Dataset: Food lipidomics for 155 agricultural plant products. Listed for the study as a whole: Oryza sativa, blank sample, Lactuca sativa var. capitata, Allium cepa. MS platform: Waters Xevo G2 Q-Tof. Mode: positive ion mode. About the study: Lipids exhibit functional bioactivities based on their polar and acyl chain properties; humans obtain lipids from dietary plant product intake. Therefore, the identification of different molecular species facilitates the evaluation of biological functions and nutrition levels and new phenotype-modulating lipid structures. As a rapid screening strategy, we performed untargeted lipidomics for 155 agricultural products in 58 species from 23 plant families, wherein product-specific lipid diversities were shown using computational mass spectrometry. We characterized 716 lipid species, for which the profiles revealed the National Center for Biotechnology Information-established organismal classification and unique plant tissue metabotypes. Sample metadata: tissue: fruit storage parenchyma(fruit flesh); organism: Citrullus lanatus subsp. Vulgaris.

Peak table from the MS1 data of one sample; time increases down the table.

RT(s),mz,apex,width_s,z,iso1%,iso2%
98,169.132,9.0e2,2,-,-,-
98,423.272,5.7e2,2,-,-,-
99,185.154,5.9e2,2,-,-,-
99,241.208,3.1e2,3,-,-,-
99,128.108,4.7e2,1,-,-,-
100,155.974,4.1e2,2,-,-,-
100,147.933,9.2e2,2,-,-,-
100,144.976,4.5e2,1,-,-,-
100,391.291,3.9e2,2,-,-,-
100,330.340,6.0e2,2,-,-,-
100,423.266,1.1e3,2,1,28,-
101,197.001,8.3e2,4,-,-,-
101,169.136,5.0e2,2,-,-,-
101,628.479,4.5e2,3,-,-,-
101,188.958,9.7e2,6,-,-,-
101,458.309,1.0e3,4,-,-,-
101,472.331,5.4e2,2,-,-,-
101,330.329,5.2e2,2,-,-,-
101,194.119,3.2e2,2,-,-,-
101,342.299,9.8e2,3,-,-,-
101,424.273,4.2e2,4,-,-,-
102,237.114,4.0e2,2,-,-,-
102,463.250,3.4e2,2,-,-,-
102,405.259,3.0e2,3,-,-,-
103,520.331,9.8e2,1,-,-,-
103,128.106,3.6e2,3,-,-,-
103,272.261,8.3e2,2,-,-,-
103,149.024,6.0e2,2,-,-,-
103,463.261,9.1e2,6,-,-,-
104,241.215,3.1e2,2,-,-,-
104,170.130,7.9e2,2,-,-,-
104,424.270,7.1e2,2,-,-,-
104,213.189,4.6e2,3,-,-,-
104,185.153,3.0e2,1,-,-,-
104,170.126,7.7e2,5,-,-,-
104,195.176,3.6e2,1,-,-,-
104,199.170,7.0e2,4,-,-,-
104,255.230,5.3e2,5,-,-,-
104,241.205,3.2e2,2,-,-,-
105,149.020,6.6e2,2,-,-,-
105,521.329,4.3e2,1,-,-,-
105,227.198,3.4e2,2,-,-,-
105,391.280,3.8e2,3,-,-,-
105,188.957,9.8e2,2,-,-,-
105,326.381,7.3e2,3,-,-,-
106,241.212,3.6e2,3,-,-,-
107,301.224,3.1e2,4,-,-,-
107,556.440,3.6e2,4,-,-,-
108,188.959,8.5e2,3,-,-,-
108,147.932,1.1e3,2,-,-,-
108,171.150,7.5e2,2,-,-,-
108,356.288,3.5e2,3,-,-,-
108,169.135,4.9e2,6,-,-,-
108,402.349,3.4e2,3,-,-,-
108,287.235,6.8e2,1,-,-,-
108,213.181,3.5e2,4,-,-,-
108,144.981,2.9e2,3,-,-,-
109,174.128,6.5e2,5,-,-,-
109,170.128,7.3e2,6,-,-,-
109,574.374,5.8e2,3,-,-,-
109,621.411,4.0e2,4,-,-,-
109,263.238,3.0e2,2,-,-,-
110,355.284,7.8e2,4,-,-,-
110,534.371,5.1e2,4,-,-,-
110,620.399,4.5e2,5,-,-,-
110,255.233,4.0e2,4,-,-,-
110,301.215,3.0e2,5,-,-,-
110,182.986,6.9e2,6,-,-,-
110,539.319,4.6e2,4,-,-,-
110,634.423,4.1e2,3,-,-,-
110,183.147,3.7e2,7,-,-,-
110,241.218,3.7e2,5,-,-,-
110,239.147,3.4e2,4,-,-,-
111,575.364,4.9e2,3,-,-,-
111,519.354,4.6e2,5,-,-,-
111,128.107,3.4e2,2,-,-,-
111,645.485,4.7e2,4,-,-,-
111,507.333,4.7e2,3,-,-,-
112,519.335,6.6e2,4,-,-,-
112,196.999,5.4e2,4,-,-,-
112,138.070,3.8e2,3,-,-,-
112,171.151,8.0e2,5,-,-,-
112,301.222,4.3e2,2,-,-,-
113,149.926,9.6e2,3,-,-,-
113,627.460,4.7e2,3,-,-,-
113,391.285,4.1e2,4,-,-,-
113,628.470,3.4e2,3,-,-,-
113,318.141,2.9e2,3,-,-,-
113,424.363,6.3e2,2,-,-,-
113,646.474,3.4e2,7,-,-,-
113,170.124,6.3e2,3,-,-,-
113,169.133,6.7e2,4,-,-,-
113,139.126,3.1e2,3,-,-,-
114,149.022,4.1e2,2,-,-,-
114,196.994,2.9e2,2,-,-,-
114,255.226,5.2e2,3,-,-,-
114,169.129,4.6e2,2,-,-,-
114,228.235,3.3e2,2,-,-,-
114,155.974,3.2e2,5,-,-,-
114,170.132,5.4e2,1,-,-,-
114,497.329,2.9e2,2,-,-,-
115,147.933,1.0e3,4,-,-,-
115,349.272,7.9e2,3,1,29,-
115,301.213,4.1e2,2,-,-,-
115,207.160,3.1e2,5,-,-,-
115,129.102,3.4e2,3,-,-,-
116,213.183,4.6e2,2,-,-,-
116,628.469,3.5e2,2,-,-,-
116,155.111,3.0e2,2,-,-,-
116,155.116,4.3e2,3,-,-,-
117,149.932,1.1e3,9,-,-,-
117,199.170,9.2e2,8,-,-,-
117,460.330,8.8e2,2,-,-,-
117,255.233,4.7e2,2,-,-,-
117,188.957,1.1e3,2,-,-,-
117,151.122,5.0e2,1,-,-,-
117,619.436,3.8e2,6,-,-,-
117,301.219,3.1e2,5,-,-,-
117,344.307,5.0e2,2,-,-,-
117,618.430,4.1e2,2,-,-,-
118,620.439,5.7e2,2,-,-,-
118,129.106,3.2e2,2,-,-,-
118,190.958,1.1e3,18,-,-,-
118,170.129,9.0e2,10,-,-,-
118,606.461,8.7e2,3,-,-,-
118,480.314,3.2e2,2,-,-,-
118,141.090,3.0e2,2,-,-,-
118,603.429,5.4e2,1,-,-,-
118,502.374,5.3e2,3,-,-,-
118,480.304,3.2e2,2,-,-,-
119,169.134,5.4e2,5,-,-,-
119,587.441,4.0e2,1,-,-,-
119,697.468,3.8e2,2,-,-,-
119,602.414,3.7e2,1,-,-,-
119,128.108,4.8e2,3,-,-,-
119,319.284,3.0e2,3,-,-,-
119,460.320,9.1e2,2,-,-,-
119,197.000,6.3e2,2,-,-,-
119,603.438,4.9e2,1,-,-,-
119,182.986,3.8e2,6,-,-,-
119,391.218,4.3e2,3,-,-,-
119,628.457,4.2e2,4,-,-,-
120,207.158,4.6e2,2,-,-,-
120,524.358,3.2e2,3,-,-,-
120,139.123,4.1e2,3,-,-,-
120,618.432,2.9e2,2,-,-,-
120,384.305,4.5e2,4,-,-,-
120,227.198,3.9e2,3,-,-,-
121,459.168,4.4e2,3,-,-,-
121,391.287,3.7e2,4,-,-,-
121,461.345,3.7e2,3,-,-,-
121,243.207,8.6e2,3,-,-,-
121,461.162,5.6e2,3,-,-,-
122,502.361,3.1e2,3,-,-,-
122,275.266,5.0e2,2,-,-,-
122,602.422,4.3e2,3,-,-,-
122,215.017,4.3e2,2,-,-,-
122,211.165,3.6e2,2,-,-,-
123,197.003,4.5e2,4,-,-,-
123,480.315,3.3e2,1,-,-,-
123,301.213,2.9e2,1,-,-,-
123,169.129,7.4e2,2,-,-,-
123,149.022,5.2e2,5,-,-,-
123,244.204,3.1e2,2,-,-,-
123,612.484,7.4e2,3,1,58,-
123,606.457,7.2e2,1,-,-,-
123,147.932,1.1e3,4,-,-,-
123,190.957,7.9e2,3,-,-,-
124,465.279,1.1e3,7,-,-,-
124,183.149,3.2e2,2,-,-,-
124,465.288,9.1e2,2,-,-,-
124,197.152,3.6e2,2,-,-,-
124,188.958,8.1e2,3,-,-,-
124,170.133,6.9e2,2,-,-,-
124,461.336,2.9e2,3,-,-,-
124,612.476,7.3e2,2,1,52,-
125,269.248,4.9e2,2,-,-,-
125,213.182,4.1e2,4,-,-,-
125,282.281,3.6e2,1,-,-,-
125,674.429,4.7e2,2,-,-,-
125,171.140,3.8e2,3,-,-,-
125,255.233,2.9e2,2,-,-,-
125,199.170,6.7e2,4,-,-,-
126,182.989,3.5e2,2,-,-,-
126,336.326,8.3e2,6,1,25,-
126,155.110,5.1e2,2,-,-,-
126,182.984,3.1e2,4,-,-,-
126,618.422,3.1e2,9,-,-,-
127,496.326,5.1e2,1,-,-,-
127,197.003,4.5e2,3,-,-,-
127,199.166,4.2e2,2,-,-,-
127,628.475,3.2e2,4,-,-,-
127,190.960,7.2e2,5,-,-,-
127,227.204,4.1e2,3,-,-,-
128,149.025,6.4e2,4,-,-,-
128,620.443,4.8e2,7,-,-,-
128,170.136,3.9e2,6,-,-,-
129,255.230,7.4e2,4,-,-,-
129,312.360,4.5e2,3,-,-,-
130,357.301,8.6e2,4,-,-,-
131,384.313,6.1e2,5,-,-,-
131,169.134,5.7e2,7,-,-,-
131,606.445,4.1e2,5,-,-,-
132,624.436,1.1e3,5,-,-,-
132,589.378,5.7e2,4,-,-,-
132,670.523,3.9e2,6,-,-,-
132,190.963,3.1e2,8,-,-,-
132,603.447,3.9e2,6,-,-,-
133,199.172,4.3e2,3,-,-,-
134,155.976,4.1e2,4,-,-,-
134,128.109,3.8e2,3,-,-,-
134,179.069,3.8e2,8,-,-,-
134,301.212,3.5e2,2,-,-,-
135,170.127,9.5e2,12,-,-,-
136,255.234,5.2e2,7,-,-,-
137,213.185,3.5e2,7,-,-,-
137,265.254,3.4e2,5,-,-,-
137,620.441,8.9e2,4,-,-,-
138,386.331,4.0e2,4,-,-,-
138,606.449,3.7e2,3,-,-,-
138,207.164,3.2e2,6,-,-,-
139,356.282,8.6e2,5,-,-,-
139,373.308,8.6e2,4,-,-,-
139,337.236,6.6e2,5,-,-,-
139,185.119,6.0e2,5,-,-,-
139,333.287,4.4e2,6,-,-,-
139,139.110,4.0e2,5,-,-,-
140,155.118,3.1e2,10,-,-,-
141,476.359,3.8e2,6,-,-,-
141,468.305,3.4e2,6,-,-,-
141,167.105,3.1e2,5,-,-,-
142,504.384,3.5e2,3,-,-,-
142,568.385,5.8e2,4,-,-,-
142,142.125,3.8e2,3,-,-,-
142,618.400,3.0e2,3,-,-,-
143,428.309,5.7e2,9,-,-,-
143,463.352,3.2e2,2,-,-,-
143,183.145,2.9e2,13,-,-,-
143,586.428,4.6e2,3,-,-,-
143,271.268,4.6e2,3,-,-,-
143,227.201,4.3e2,4,-,-,-
143,452.392,4.2e2,2,-,-,-
143,490.364,3.2e2,2,-,-,-
143,602.430,6.6e2,7,-,-,-
143,463.345,3.8e2,4,-,-,-
143,392.206,5.0e2,2,-,-,-
143,391.288,3.1e2,3,-,-,-
144,188.957,7.6e2,9,-,-,-
144,129.103,5.5e2,3,-,-,-
144,676.453,5.4e2,3,-,-,-
144,207.160,3.6e2,3,-,-,-
144,606.442,8.7e2,2,-,-,-
144,568.392,6.7e2,4,-,-,-
144,569.428,4.5e2,1,-,-,-
145,296.255,6.6e2,3,-,-,-
145,333.149,6.5e2,3,-,-,-
145,525.375,5.7e2,4,-,-,-
145,301.214,4.8e2,2,-,-,-
145,335.151,3.3e2,2,-,-,-
145,427.314,8.8e2,2,-,-,-
145,128.103,8.9e2,2,-,-,-
145,603.425,6.7e2,2,-,-,-
145,151.122,3.3e2,3,-,-,-
146,285.225,5.9e2,3,-,-,-
146,190.957,1.0e3,2,-,-,-
146,602.439,5.0e2,4,-,-,-
146,326.304,4.7e2,2,-,-,-
146,301.211,4.7e2,2,-,-,-
146,271.273,6.8e2,3,-,-,-
147,197.001,5.1e2,5,-,-,-
147,183.149,3.7e2,3,-,-,-
147,585.435,8.2e2,2,-,-,-
147,128.109,6.3e2,4,-,-,-
147,385.126,4.8e2,2,-,-,-
147,601.431,3.1e2,3,-,-,-
148,213.185,3.8e2,4,-,-,-
148,155.120,3.7e2,2,-,-,-
148,371.099,3.6e2,3,-,-,-
148,190.959,1.1e3,5,-,-,-
148,301.215,4.4e2,3,-,-,-
148,628.468,3.5e2,2,-,-,-
149,183.146,5.1e2,2,-,-,-
149,391.286,4.5e2,4,-,-,-
149,586.447,3.7e2,2,-,-,-
149,583.415,4.2e2,2,-,-,-
149,612.474,5.6e2,1,-,-,-
150,171.150,9.1e2,10,-,-,-
150,349.273,8.7e2,2,-,-,-
150,588.445,3.4e2,1,-,-,-
150,271.273,8.7e2,5,-,-,-
150,314.283,4.0e2,2,-,-,-
150,618.471,3.5e2,2,-,-,-
150,567.392,1.0e3,2,-,-,-
150,183.142,4.7e2,1,-,-,-
150,139.121,4.3e2,2,-,-,-
150,391.279,3.6e2,2,-,-,-
150,618.439,4.4e2,5,-,-,-
151,354.338,3.1e2,2,-,-,-
151,606.438,3.8e2,4,-,-,-
151,125.109,2.9e2,2,-,-,-
152,188.960,8.6e2,7,-,-,-
152,620.449,3.3e2,3,-,-,-
152,584.426,3.0e2,2,-,-,-
152,128.105,3.0e2,3,-,-,-
152,674.461,3.5e2,3,-,-,-
153,601.426,4.7e2,1,-,-,-
154,628.472,4.4e2,2,-,-,-
154,197.007,3.6e2,2,-,-,-
154,171.140,3.6e2,1,-,-,-
154,308.230,3.4e2,2,-,-,-
154,606.455,7.4e2,1,1,23,-
154,128.109,6.1e2,5,-,-,-
154,339.286,4.8e2,2,-,-,-
154,155.108,3.0e2,7,-,-,-
154,371.101,5.0e2,7,-,-,-
155,282.278,7.7e2,3,-,-,-
155,606.443,5.7e2,2,-,-,-
155,600.409,4.1e2,2,-,-,-
155,188.949,5.0e2,3,-,-,-
155,363.301,4.7e2,4,-,-,-
156,605.442,8.9e2,3,-,-,-
156,594.395,3.1e2,2,-,-,-
156,170.130,8.1e2,3,-,-,-
156,153.126,5.6e2,2,-,-,-
156,258.122,4.8e2,3,-,-,-
156,149.932,9.8e2,16,-,-,-
156,626.442,3.2e2,1,-,-,-
156,585.430,7.8e2,5,-,-,-
156,271.275,7.4e2,8,-,-,-
156,391.283,5.2e2,6,-,-,-
157,412.310,4.2e2,2,-,-,-
157,410.301,3.2e2,3,-,-,-
157,227.199,2.9e2,2,-,-,-
158,612.471,4.5e2,7,-,-,-
158,585.447,4.0e2,3,-,-,-
158,185.121,3.3e2,2,-,-,-
159,601.429,4.3e2,2,-,-,-
159,618.441,4.5e2,1,-,-,-
159,171.150,1.0e3,7,-,-,-
159,662.500,3.3e2,1,-,-,-
159,169.134,9.2e2,10,-,-,-
159,149.926,5.1e2,1,-,-,-
159,207.161,5.0e2,1,-,-,-
159,149.020,4.6e2,2,-,-,-
160,170.131,9.1e2,6,-,-,-
160,620.448,3.2e2,1,-,-,-
160,227.204,3.7e2,3,-,-,-
160,149.932,1.0e3,6,-,-,-
160,647.463,7.0e2,2,-,-,-
160,258.115,3.2e2,3,-,-,-
161,585.430,7.3e2,4,-,-,-
161,190.961,6.7e2,4,-,-,-
161,389.143,5.1e2,2,-,-,-
161,170.123,9.6e2,2,-,-,-
161,569.435,4.1e2,2,-,-,-
161,628.465,3.5e2,3,-,-,-
161,329.328,3.1e2,2,-,-,-
161,618.431,2.9e2,3,-,-,-
162,301.216,3.8e2,6,-,-,-
162,628.476,3.6e2,2,-,-,-
162,185.122,2.9e2,2,-,-,-
162,171.154,7.3e2,3,-,-,-
162,394.214,6.2e2,3,-,-,-
162,391.283,5.7e2,3,-,-,-
162,387.142,4.5e2,2,-,-,-
162,298.277,4.3e2,2,-,-,-
162,605.440,6.9e2,3,-,-,-
162,196.998,6.4e2,3,-,-,-
162,444.386,4.4e2,4,-,-,-
162,350.283,3.4e2,2,-,-,-
163,583.401,3.8e2,3,-,-,-
163,142.125,3.2e2,6,-,-,-
164,211.170,8.7e2,3,-,-,-
164,284.293,4.4e2,3,-,-,-
164,424.310,3.8e2,2,-,-,-
164,444.377,9.3e2,2,-,-,-
164,193.158,7.5e2,3,-,-,-
164,431.380,7.2e2,2,-,-,-
164,170.135,5.0e2,2,-,-,-
164,270.246,3.6e2,2,-,-,-
164,279.159,2.9e2,4,-,-,-
164,170.125,7.8e2,3,-,-,-
164,417.360,6.4e2,2,-,-,-
164,226.180,4.8e2,3,-,-,-
164,612.483,3.5e2,2,-,-,-
164,169.141,3.0e2,2,-,-,-
165,149.023,4.8e2,3,-,-,-
165,173.131,3.8e2,3,-,-,-
165,424.323,5.6e2,2,-,-,-
165,169.132,6.2e2,1,-,-,-
165,632.478,3.9e2,4,-,-,-
165,209.157,3.1e2,2,-,-,-
166,207.156,3.6e2,3,-,-,-
166,170.129,8.7e2,5,-,-,-
166,149.937,6.6e2,2,-,-,-
166,567.375,4.5e2,5,-,-,-
166,645.465,4.0e2,2,-,-,-
166,619.420,3.5e2,2,-,-,-
167,338.341,3.9e2,2,-,-,-
167,128.105,3.2e2,3,-,-,-
